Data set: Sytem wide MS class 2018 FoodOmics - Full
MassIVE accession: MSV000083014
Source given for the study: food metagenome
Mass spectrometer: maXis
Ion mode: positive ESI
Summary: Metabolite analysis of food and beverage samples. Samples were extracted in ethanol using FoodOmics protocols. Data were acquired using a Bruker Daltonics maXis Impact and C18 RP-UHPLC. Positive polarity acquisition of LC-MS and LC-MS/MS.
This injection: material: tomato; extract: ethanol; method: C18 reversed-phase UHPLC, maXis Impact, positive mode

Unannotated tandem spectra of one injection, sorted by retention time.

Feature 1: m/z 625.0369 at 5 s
331.953 1
393.970 2
413.976 2
415.973 1
455.986 2
475.993 2
477.989 4
540.006 11
541.007 1
558.016 4
622.029 100
623.031 18

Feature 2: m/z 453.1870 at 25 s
115.040 5
130.050 4
143.001 3
148.061 4
160.075 100
161.076 18
177.006 4
177.104 6
199.054 4
219.017 3
229.031 12
231.081 5
245.006 27
245.101 21
247.107 4
248.055 3

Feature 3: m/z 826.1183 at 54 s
146.059 3
188.070 27
189.073 4
203.051 1
205.097 13
206.099 2
540.008 1
622.029 100
623.030 16
624.035 2

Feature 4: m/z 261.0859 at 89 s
142.067 20
145.077 9
160.076 4
170.061 100
171.067 5
188.070 23

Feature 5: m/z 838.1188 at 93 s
144.080 19
217.097 32
218.104 9
622.028 100
623.035 16
624.036 5

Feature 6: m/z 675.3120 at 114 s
144.081 5
158.095 50
159.102 6
168.082 7
188.068 20
214.086 30
215.090 7
231.112 100
232.116 21
349.094 10
350.089 5

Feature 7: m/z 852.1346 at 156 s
130.064 4
158.097 34
159.099 5
168.082 5
188.071 7
214.086 29
231.112 100
232.115 15
622.030 69
623.037 12

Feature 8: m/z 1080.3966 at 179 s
125.059 26
126.065 2
143.070 3
146.082 3
185.082 3
203.091 22
204.096 5
205.067 3
236.112 75
237.114 9
346.145 1
364.160 2
382.170 100
383.174 15
384.175 3
514.212 1
584.252 3
1080.399 14

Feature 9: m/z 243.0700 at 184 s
98.975 35
103.053 10
105.070 82
110.975 36
116.986 19
128.986 20
142.999 8
146.995 14
158.995 15
170.996 8
174.990 7
189.007 15
194.995 7
201.007 29
202.005 6
213.008 7
219.017 100
237.028 93

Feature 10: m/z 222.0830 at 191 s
103.054 45
104.058 41
131.049 66
132.052 100
133.056 6
203.124 5

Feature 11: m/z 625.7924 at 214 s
127.038 6
145.048 10
163.059 5
416.849 4
535.762 52
536.263 33
536.766 12
540.005 7
541.011 5
592.385 31
593.388 12
616.788 100
617.289 70
617.790 26
618.293 6
622.028 35
623.032 65
624.034 10

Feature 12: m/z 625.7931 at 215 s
393.971 3
455.989 3
475.993 5
477.991 6
535.759 19
536.264 12
536.766 4
540.009 12
541.009 8
558.016 4
592.385 11
593.389 5
616.787 35
617.291 26
617.789 12
622.029 60
623.032 100
624.033 17
